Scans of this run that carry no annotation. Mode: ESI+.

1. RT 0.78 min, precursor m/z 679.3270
626.7662 73
538.2543 73
529.4756 73
499.0499 79
456.2007 61
427.0167 89
411.7006 76
367.1504 61
366.1384 452
365.1348 999
352.9754 64
338.1102 119
337.1035 629
306.0689 61
277.9528 67
227.0013 70
167.1043 64
145.0299 58

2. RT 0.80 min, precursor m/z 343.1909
301.0155 48
296.0825 66
245.1895 56
219.0122 56
197.0777 51
186.0022 56
164.0769 224
163.0746 999
127.0743 56
106.0364 127
105.0329 464
104.9016 56
92.9838 54

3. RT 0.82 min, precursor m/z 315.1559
313.2199 45
295.9317 51
291.8994 43
291.0746 41
283.0776 43
253.0063 62
248.9966 45
217.0744 58
204.9315 47
197.0118 41
170.0860 45
157.0842 49
150.0637 208
149.0592 999
132.0253 47
106.0355 79
105.0332 398

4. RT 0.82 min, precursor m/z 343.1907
341.1604 36
340.6906 36
327.2226 44
302.0648 37
283.9983 43
283.0275 36
272.1694 36
265.8369 43
249.0750 41
191.0879 48
175.1219 43
164.0785 130
163.0747 999
143.1209 36
125.9828 44
106.0357 71
105.0331 279
79.9892 46

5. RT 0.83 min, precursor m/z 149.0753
132.0022 97
123.0522 111
106.0397 212
105.0331 999
104.9484 97

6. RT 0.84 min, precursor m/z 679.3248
583.1346 38
582.9906 49
571.9589 40
408.9220 45
395.0149 38
380.2000 37
367.1351 117
366.1359 366
365.2021 37
365.1365 999
341.2633 37
340.1123 45
338.1095 214
337.1018 480
215.0258 45
164.0762 45
110.0667 37
105.0299 49

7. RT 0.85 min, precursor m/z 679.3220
617.0983 50
562.9606 54
555.6349 52
537.1115 56
537.0562 50
488.9840 46
478.0416 46
469.0124 46
367.1383 94
366.1370 223
365.1363 999
364.8781 44
338.1068 289
337.1038 666
327.0070 44
319.0742 50
233.0138 44
203.1142 54

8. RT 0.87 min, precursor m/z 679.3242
512.0586 47
452.9877 45
444.1199 35
400.9843 36
388.1809 33
378.9991 47
367.1395 48
366.1397 255
366.0904 33
366.0143 47
365.1347 999
339.1062 40
338.1078 102
337.1451 33
337.1039 568
336.9687 40
335.2009 38
195.0632 40

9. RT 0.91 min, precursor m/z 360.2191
358.0362 33
325.1112 32
315.8857 30
303.1121 26
291.0779 28
270.0742 26
253.9908 26
250.1021 32
225.0962 25
221.1143 30
187.0229 28
181.0523 26
165.0812 33
164.0764 102
163.0749 999
149.0609 33
106.0375 56
105.0332 281

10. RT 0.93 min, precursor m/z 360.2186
342.1785 39
331.1618 35
328.9946 36
315.0948 32
296.0999 36
287.0589 35
225.0705 32
221.0086 32
217.0979 39
183.1067 35
164.0769 171
163.0745 999
162.9795 54
149.0634 32
133.0141 33
106.0348 50
105.0331 388
95.0828 35

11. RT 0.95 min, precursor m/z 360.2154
340.9845 46
319.1737 37
303.1140 35
268.0656 34
246.1626 32
226.1158 31
225.0706 34
199.0881 30
199.0601 30
189.0078 27
178.9977 27
165.0857 32
164.0777 181
163.0750 999
157.0826 58
106.0376 65
105.0335 339

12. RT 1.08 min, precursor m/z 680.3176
615.2820 33
530.6570 36
491.5460 41
462.5204 34
367.1433 63
366.1378 239
365.1351 999
340.1083 36
339.1143 27
338.1036 42
337.1035 567
336.1226 30
329.0595 38
303.2167 39
257.1024 30
244.0955 33
243.0932 34
197.0175 42

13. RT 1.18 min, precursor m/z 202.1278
188.0697 999
187.0368 91
185.1167 102
170.0590 143
170.0084 77
159.0900 139
151.0754 95
144.0841 99
143.0735 146
140.0504 77
137.0572 80
130.0619 135
125.0564 73
124.0822 84
118.0652 223
117.0556 128
115.0549 117
91.0538 77

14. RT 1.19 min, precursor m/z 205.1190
189.0740 133
188.0706 999
170.0602 33
159.0894 67
147.0635 39
146.0598 277
144.0796 70
143.0723 47
142.0661 23
132.0812 46
130.0650 42
118.0638 55
117.0575 32
115.0541 51

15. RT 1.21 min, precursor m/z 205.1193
189.0731 124
188.0704 999
170.0596 24
159.0900 65
147.0605 33
146.0590 294
144.0802 86
143.0726 46
132.0806 49
130.0640 39
118.0648 74
117.0575 30
115.0535 76

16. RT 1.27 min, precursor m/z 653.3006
595.5338 28
521.1369 32
519.7626 26
509.4659 25
499.5211 33
464.9092 29
464.0908 26
439.0104 25
431.3995 26
401.0877 29
400.1605 25
385.0574 28
339.1112 157
338.1070 225
337.1038 999
307.1483 30
297.2431 28
154.0070 26

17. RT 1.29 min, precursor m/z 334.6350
328.0216 57
317.1167 52
316.1221 82
315.1228 68
314.1285 50
292.1951 57
279.0280 48
243.0188 57
240.2466 48
207.0603 86
205.0654 55
158.9061 52
150.0630 159
149.0592 999
139.0367 50
111.0450 52
106.0348 91
105.0334 96

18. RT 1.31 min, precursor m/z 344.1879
327.0826 49
309.2014 53
299.1163 44
269.0919 44
264.0928 44
257.0803 44
244.0863 44
211.1747 62
165.0803 93
164.0767 218
163.0748 999
157.0819 44
149.0596 51
148.9883 46
148.1038 44
117.0921 46
106.0359 119
105.0333 564

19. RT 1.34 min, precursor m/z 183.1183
181.0704 472
179.1094 319
177.9883 333
165.0865 416
159.9653 999
145.0684 361
145.0133 347
141.9575 721
139.9632 333
137.0618 305
135.0789 347
125.0941 513
123.0774 305
121.0687 347
105.0360 319
103.0426 305
97.9689 736
97.0828 402

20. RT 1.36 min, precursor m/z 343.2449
325.0935 29
303.0159 32
301.0671 29
283.0367 32
274.1016 34
184.1006 147
183.0986 999
181.0828 40
165.0822 29
164.0772 114
163.0745 707
161.0688 29
146.9904 30
144.8840 32
141.0874 30
125.0963 32
106.0355 56
105.0330 338

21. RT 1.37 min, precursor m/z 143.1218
141.1112 81
130.0295 35
127.0989 36
127.0509 77
126.0976 85
125.0955 999
122.0196 62
120.0449 37
119.0493 33
118.0474 68
111.0356 33
108.0880 130
107.0849 425
100.0375 40
99.0814 35
97.0998 114
91.0500 33
91.0272 66

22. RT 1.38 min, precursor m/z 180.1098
178.0970 140
173.0470 146
171.0840 999
171.0260 171
170.0744 134
165.0868 183
162.0828 134
161.0587 140
159.0866 183
143.1054 658
141.9597 238
137.0259 238
130.0521 165
125.0974 225
118.0438 305
100.0495 134
97.9684 146
93.0183 183

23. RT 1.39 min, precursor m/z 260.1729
258.2546 81
258.2226 61
245.0669 84
243.0283 81
229.1152 59
224.9870 61
221.0795 61
217.0729 133
199.0646 90
198.1046 88
182.0858 122
180.0890 999
171.0848 210
162.0771 104
143.1055 140
132.0983 75
125.0954 140
118.0439 102

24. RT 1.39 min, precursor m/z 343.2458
185.1046 29
184.1018 92
183.0989 999
181.0827 21
164.0767 52
163.0751 408
106.0328 22
105.0327 134

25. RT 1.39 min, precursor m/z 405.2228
359.1766 366
348.1179 70
328.1549 92
326.0980 70
264.0861 84
263.0767 447
245.0686 999
244.0597 70
227.0654 73
217.0732 227
199.0659 141
155.0388 106
147.0288 65
145.0205 65
127.0078 100
123.0081 68
107.0835 73
105.0318 65

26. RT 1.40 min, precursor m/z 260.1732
247.0647 65
243.0300 79
242.0219 81
217.0732 146
199.0640 127
188.0904 74
181.0894 62
180.0894 999
180.0045 67
178.9976 62
171.0875 146
167.1121 60
162.0805 131
151.0752 65
143.9904 62
143.1042 136
125.0993 131
107.0835 91

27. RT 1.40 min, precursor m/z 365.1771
363.2296 547
349.1537 618
347.1303 690
345.1464 595
286.1132 618
278.1056 547
274.1312 523
271.1005 618
263.0791 523
243.1008 999
207.0646 571
183.1021 595
171.0858 737
166.0856 523
159.0189 547
151.0386 833
148.9494 547
143.1019 523

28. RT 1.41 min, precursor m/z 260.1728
258.1651 57
245.0655 73
244.0322 47
243.0277 60
242.0238 77
231.0829 61
217.0732 141
199.0639 77
188.9795 44
181.0915 90
180.0908 999
172.0826 43
171.1690 43
171.0852 170
153.0709 60
143.1058 257
132.1007 44
125.0933 59

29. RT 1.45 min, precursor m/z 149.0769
132.0026 183
130.0071 117
127.0506 167
125.0964 150
124.0278 155
118.0462 283
117.0405 150
116.9690 117
116.0381 167
109.0408 194
107.0829 133
106.0369 377
105.0332 999
97.9900 105
97.9684 105
95.0853 150

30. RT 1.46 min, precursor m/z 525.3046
507.2743 58
498.1450 58
493.0108 61
472.2518 66
428.0779 58
396.1026 58
367.1384 74
366.1370 184
365.1368 999
347.1395 61
346.1364 58
346.0365 58
342.0500 91
337.1088 187
336.8449 61
323.1036 61
298.0357 63
274.0392 58

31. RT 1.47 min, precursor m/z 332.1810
329.1679 37
315.1691 31
304.0899 39
263.0695 31
246.0690 28
245.0677 30
236.1198 28
228.1083 31
217.9279 33
193.8574 37
165.0497 36
151.0924 37
151.0450 30
150.0620 122
149.0597 999
127.9521 30
106.0434 34
105.0335 188

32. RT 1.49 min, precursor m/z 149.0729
130.0545 187
127.0496 187
118.0428 208
114.9761 137
110.0104 180
107.0383 165
105.0329 999
104.8853 158
100.0376 208
88.9489 151

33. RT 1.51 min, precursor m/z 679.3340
660.0282 37
601.7606 37
493.1033 37
481.9880 39
368.9568 37
367.1423 74
366.1403 323
365.1353 999
355.2205 41
347.0504 39
339.0999 55
338.1045 215
337.1050 489
287.0219 45
250.9519 37
219.0945 55

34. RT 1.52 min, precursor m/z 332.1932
311.0582 29
310.0683 35
307.0578 32
269.9763 31
231.1390 29
220.0402 32
200.1077 35
185.1652 31
184.1224 35
150.0624 132
149.0590 999
115.0529 32
106.0375 40
105.0341 304

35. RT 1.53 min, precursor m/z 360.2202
300.1845 65
276.0998 57
269.0297 54
241.0361 51
203.0687 54
199.9782 51
199.0739 78
198.0933 67
195.0743 62
177.0716 59
165.0980 67
165.0801 124
164.0759 119
163.0751 999
106.0357 51
105.0338 526

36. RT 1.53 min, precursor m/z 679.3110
460.0733 40
451.1150 34
448.0376 34
416.8400 32
412.1526 32
393.8815 29
381.9387 34
367.1458 128
366.1400 243
365.1356 999
338.1068 50
337.1045 392
325.1399 32
303.0815 31
288.0669 37
256.0545 29
243.1024 31
143.0876 35

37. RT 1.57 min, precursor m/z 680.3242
591.1425 40
550.1182 42
505.8105 40
469.5462 53
467.5364 47
465.1621 36
407.0545 38
367.1368 76
366.1411 341
365.1364 999
339.1080 60
338.1112 131
337.1030 563
299.7024 42
299.0453 42
259.0794 36
257.1820 36
198.0233 45

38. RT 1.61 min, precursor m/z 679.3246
612.0263 51
591.1633 28
583.5187 41
573.0529 49
553.5885 41
485.0699 41
417.9773 41
402.0838 53
367.1382 87
366.1373 286
365.2197 41
365.1353 999
345.0900 43
339.1027 79
338.1083 165
337.1048 544
219.0120 43

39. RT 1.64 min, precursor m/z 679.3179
545.0793 39
496.0254 36
427.1071 41
413.1299 36
382.8638 50
376.0668 45
367.1457 84
366.1361 209
365.1352 999
338.1057 75
337.1035 468
303.0987 38
251.9069 36
239.0461 45
198.0540 38
181.0809 34
179.0028 34
105.0339 34

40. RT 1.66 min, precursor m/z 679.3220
512.0901 24
453.1655 30
404.0397 26
367.1339 31
366.1391 197
365.1341 999
351.9342 26
342.1490 24
339.1130 35
338.1071 77
337.1043 481
336.8848 29
210.0291 25
181.0811 25
163.0696 23
149.0707 25
137.0617 23
105.0381 40

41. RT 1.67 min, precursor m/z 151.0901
149.0903 52
149.0591 999
143.0734 63
139.9820 100
133.0118 58
132.0054 79
126.0409 58
125.0941 110
121.0447 68
117.0353 131
116.9630 55
111.0765 50
108.0341 66
107.0469 68
106.0347 55
105.0337 197
100.9923 50
99.0260 73

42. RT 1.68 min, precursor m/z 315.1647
313.2412 30
284.1559 30
283.1782 33
279.1643 30
274.0095 28
259.0924 40
252.9812 30
218.1949 38
216.8900 28
215.0638 30
214.1551 28
167.1070 30
151.0679 30
150.0620 168
149.0595 999
148.8887 30
106.0351 53
105.0336 283

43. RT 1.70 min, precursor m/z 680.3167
498.8772 36
497.5459 41
391.0616 39
367.2098 36
367.1471 70
366.1390 183
365.1349 999
353.1289 43
341.0174 34
339.1191 34
338.1092 100
337.1038 504
285.2798 36
215.0172 38
212.9291 34
195.0967 43
192.8731 39
151.0215 45

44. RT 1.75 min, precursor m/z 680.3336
670.2474 38
604.1577 39
553.6028 32
535.1135 36
518.9427 31
446.0831 34
367.1453 35
366.1379 378
365.1356 999
364.8704 30
339.1154 77
338.1048 165
337.1037 678
306.9115 34
277.0621 31
252.0334 31
249.0406 34
110.0709 30

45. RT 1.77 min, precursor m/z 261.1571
249.0562 845
246.0719 884
236.0830 807
231.0452 999
228.1651 769
227.0913 769
218.1508 884
217.0276 769
215.0609 922
205.0312 845
191.1429 807
162.0088 730
151.0850 807
147.1278 769
143.1090 845
132.0847 960
95.0620 999
95.0484 769

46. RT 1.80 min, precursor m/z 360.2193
344.1119 45
303.0469 67
291.1933 43
282.9070 45
282.0814 37
264.0569 52
252.0395 41
232.0739 47
198.1072 41
197.0620 58
181.0944 58
164.0764 116
163.0749 999
106.0352 71
105.0326 413

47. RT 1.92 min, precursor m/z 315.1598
299.0080 29
291.0512 28
281.1212 33
270.1203 36
265.1796 31
246.0223 39
219.0682 27
209.0479 32
198.0712 28
196.9870 36
183.0665 28
176.9872 33
166.0832 33
150.0643 167
149.0593 999
106.0355 29
105.0331 311
99.0438 33

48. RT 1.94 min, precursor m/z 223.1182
212.0858 365
210.0840 365
207.1320 492
207.0952 999
206.0934 381
205.1225 365
205.0833 856
203.0887 365
189.0910 365
182.9911 428
162.9872 397
162.0899 428
159.9675 555
142.0266 365
128.0624 428
119.0841 365
105.0325 365
99.0418 397

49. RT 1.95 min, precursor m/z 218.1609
186.2409 44
184.1041 175
183.1009 999
171.0287 44
165.0895 114
156.1068 45
155.1058 136
147.0809 59
143.0378 40
141.0931 57
138.9209 42
132.9752 44
132.0437 45
127.0779 52
125.0598 74
123.0479 47
105.0340 130
100.0462 45

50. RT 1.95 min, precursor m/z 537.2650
535.0173 42
528.7501 55
498.5800 48
487.5388 48
462.5549 38
461.0552 42
343.1467 52
338.1060 185
337.2427 43
337.1791 40
337.1032 999
248.7240 45
225.1090 123
223.0923 93
151.0607 36
115.0487 43
110.0730 69
78.0452 40

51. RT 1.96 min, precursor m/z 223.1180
208.0371 367
207.1376 455
207.0404 367
205.0826 999
204.0929 397
201.0058 338
197.1850 338
197.0092 500
193.0471 441
179.1626 353
176.0678 382
171.1154 543
171.0312 338
168.1083 338
161.0941 543
151.0777 338
149.0708 338
137.1549 338

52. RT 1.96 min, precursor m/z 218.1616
197.0130 66
184.1055 173
183.1002 999
174.0685 63
167.1077 94
165.0897 231
163.0734 81
162.0949 63
147.0853 105
137.0961 134
132.0848 68
125.0969 66
125.0596 115
123.0790 66
121.1016 58
115.0561 121
105.0365 58
99.0425 92

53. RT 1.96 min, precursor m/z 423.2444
292.0887 239
291.0863 486
227.0895 122
226.1115 160
225.1087 550
224.0960 207
223.0942 999
206.1002 70
183.0072 84
166.0584 73
165.0548 108
161.0576 70
149.0611 105
147.0489 76
143.0520 70
139.0391 169
123.0443 198
108.0548 70

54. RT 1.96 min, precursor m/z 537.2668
455.2589 55
434.1544 70
433.4959 63
365.1339 141
339.1122 78
338.1079 249
337.1042 999
337.0484 57
333.0968 53
291.1494 46
226.1076 103
225.1100 158
223.0960 48
204.0616 67
203.0207 48
178.1342 53
125.0541 48
102.9458 48

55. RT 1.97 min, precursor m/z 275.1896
258.1518 157
257.1494 999
240.1269 138
239.1367 344
230.1214 73
212.1551 73
211.1474 111
202.0840 89
173.0547 152
147.0764 975
137.0571 130
130.0498 669
129.0650 577
128.1048 230
122.0376 70
111.0800 623
85.0419 68
76.0297 68

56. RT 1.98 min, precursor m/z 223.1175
221.0766 923
207.0575 615
206.1031 615
185.0299 615
181.0853 589
177.0892 589
169.0841 717
168.1057 999
165.0955 666
148.0457 615
141.9594 717
141.0473 769
133.0645 717
131.0335 692
127.1325 615
123.0809 615
117.0727 641
111.0408 615

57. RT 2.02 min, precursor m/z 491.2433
393.1445 59
374.0999 61
334.0774 52
293.0883 118
292.0900 203
291.0859 999
251.1233 55
221.0413 50
205.0826 52
189.0543 52
181.0037 55
165.0544 138
148.0458 52
147.0446 70
143.0488 55
139.0377 302
123.0432 203
111.0409 77

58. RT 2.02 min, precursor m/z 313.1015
298.0735 73
289.0230 76
268.0916 89
268.0396 73
250.0332 73
217.0366 83
211.1227 76
192.0898 69
173.1308 83
169.0403 76
150.0640 222
149.0596 999
139.0381 79
123.9803 69
119.0863 69
117.0900 73
106.0348 89
105.0330 708

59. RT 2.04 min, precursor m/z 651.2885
489.2613 27
470.6503 30
343.1136 26
338.1086 236
337.1038 999
307.1556 27
291.0844 125
267.0314 27
237.1169 27
213.0453 26
203.0718 27
169.0583 25
165.0557 29
163.0837 26
139.0615 36
139.0367 44
123.0455 25
105.0320 26

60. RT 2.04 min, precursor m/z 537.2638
535.1415 89
461.1321 92
437.5374 107
405.1279 89
365.1346 263
339.1088 146
338.1063 171
337.1042 999
325.1475 78
323.0929 78
317.1028 78
304.1142 78
244.0087 78
242.0097 92
225.1108 149
223.0945 171
137.0200 89
105.0381 82

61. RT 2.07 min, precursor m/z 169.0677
154.0232 61
152.0765 31
151.0371 47
142.0586 65
141.0543 999
139.0741 67
135.0813 34
126.0308 178
125.0585 266
123.0817 29
111.0782 32
111.0429 76
111.0078 135
109.0648 55
109.0283 158
108.9412 36
107.0836 32
93.0322 65

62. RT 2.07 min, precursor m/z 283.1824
281.1447 999
265.1460 619
264.8171 365
262.0612 412
249.1116 381
245.0689 412
222.0563 602
212.9930 460
205.0229 365
188.0823 397
185.1166 381
174.0896 397
172.1069 444
171.1015 507
123.0567 381
106.0369 397
105.0318 825
97.0610 412

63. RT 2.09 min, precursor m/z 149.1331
138.0426 320
133.0853 207
131.0859 188
130.0250 236
125.0452 198
118.0644 207
118.0234 245
117.0909 170
105.0336 999
100.9924 217
100.0814 179

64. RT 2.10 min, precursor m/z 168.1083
152.0397 56
151.0729 96
150.1210 124
149.1170 999
147.0318 90
141.0526 178
132.1077 86
131.1064 371
129.0204 88
127.0407 80
126.0298 124
125.0575 78
118.0939 90
117.0898 186
112.0461 140
109.0275 80
103.0366 70
94.0417 54

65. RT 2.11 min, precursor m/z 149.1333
147.0580 208
143.0092 198
133.0164 228
131.9980 247
117.0877 396
111.9646 228
110.0104 228
107.0856 277
106.0369 673
105.0707 208
105.0325 999
96.9614 238

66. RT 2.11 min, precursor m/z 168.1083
150.1197 138
149.1171 999
149.0586 67
148.0754 79
145.0205 47
141.0655 147
139.0779 62
132.0641 47
131.1054 277
129.0215 57
126.0298 50
124.0445 43
121.0544 86
120.1147 43
118.0935 48
117.0901 263
112.0441 254
109.0629 95

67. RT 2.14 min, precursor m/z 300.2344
298.1338 65
283.1710 152
273.1184 114
258.2514 60
257.2492 89
239.1816 62
198.0651 62
197.0566 119
181.0614 75
169.0626 92
167.0710 92
153.0667 122
137.0597 999
133.0837 99
122.0369 142
117.0899 62
107.0465 70
94.0387 109

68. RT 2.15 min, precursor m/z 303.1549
301.1823 22
285.1082 29
273.1130 84
253.0830 23
241.0828 23
239.0525 25
223.0765 34
171.0208 22
170.0696 43
153.0671 45
152.0619 38
149.0579 32
138.0624 69
137.0595 999
123.0394 40
122.0352 213
94.0406 143
92.0787 21

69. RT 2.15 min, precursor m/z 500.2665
476.7210 100
455.1443 100
436.2157 112
299.2072 96
292.0593 104
271.1602 100
267.0995 100
267.0183 100
264.0862 146
258.0853 96
257.1375 96
239.1335 104
225.1481 96
163.0734 96
153.1472 100
138.0633 287
137.0595 999
129.1039 104

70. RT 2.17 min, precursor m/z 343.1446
341.1129 68
260.0566 45
259.0604 45
249.0438 47
245.0999 49
216.0973 51
185.0813 171
184.0713 82
181.0498 130
171.0989 66
164.0783 146
163.0752 999
162.8324 51
154.0628 49
153.0566 107
125.0601 86
106.0375 74
105.0319 692

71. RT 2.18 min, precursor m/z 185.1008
183.1028 26
171.0622 22
170.0582 92
169.0853 34
165.0918 42
155.0675 56
154.0612 438
153.0545 999
147.0814 20
141.9572 25
141.0907 57
139.0371 32
126.0619 44
125.0593 273
112.0462 29
111.0463 27
110.0358 38
95.0138 25

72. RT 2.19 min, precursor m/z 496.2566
347.1309 108
337.1057 54
311.1096 61
299.1523 63
299.1107 76
281.1028 247
268.0745 99
263.0918 114
251.0918 96
187.0855 60
186.0833 192
185.0805 999
170.0591 67
154.0610 130
153.0556 139
133.0485 72
125.0608 61
115.0380 85

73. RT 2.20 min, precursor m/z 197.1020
195.0946 56
181.0832 89
180.0722 135
179.0705 609
177.0479 36
153.0906 78
152.0417 182
151.0726 48
151.0390 999
149.0594 52
148.0699 37
137.0594 56
132.0436 36
126.0610 57
125.0600 474
110.0389 37
109.0253 54
108.0194 123

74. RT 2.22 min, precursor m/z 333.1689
303.1218 224
283.0949 93
194.0705 72
191.0675 85
188.0689 108
171.0963 70
168.0736 131
167.0700 980
161.0592 82
155.0836 72
153.0661 84
150.0617 78
149.0586 999
138.0648 108
137.0589 976
122.0355 158
106.0368 82
105.0347 216

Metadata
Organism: Homo sapiens
Acquired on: maXis
Material: skin swab
Title: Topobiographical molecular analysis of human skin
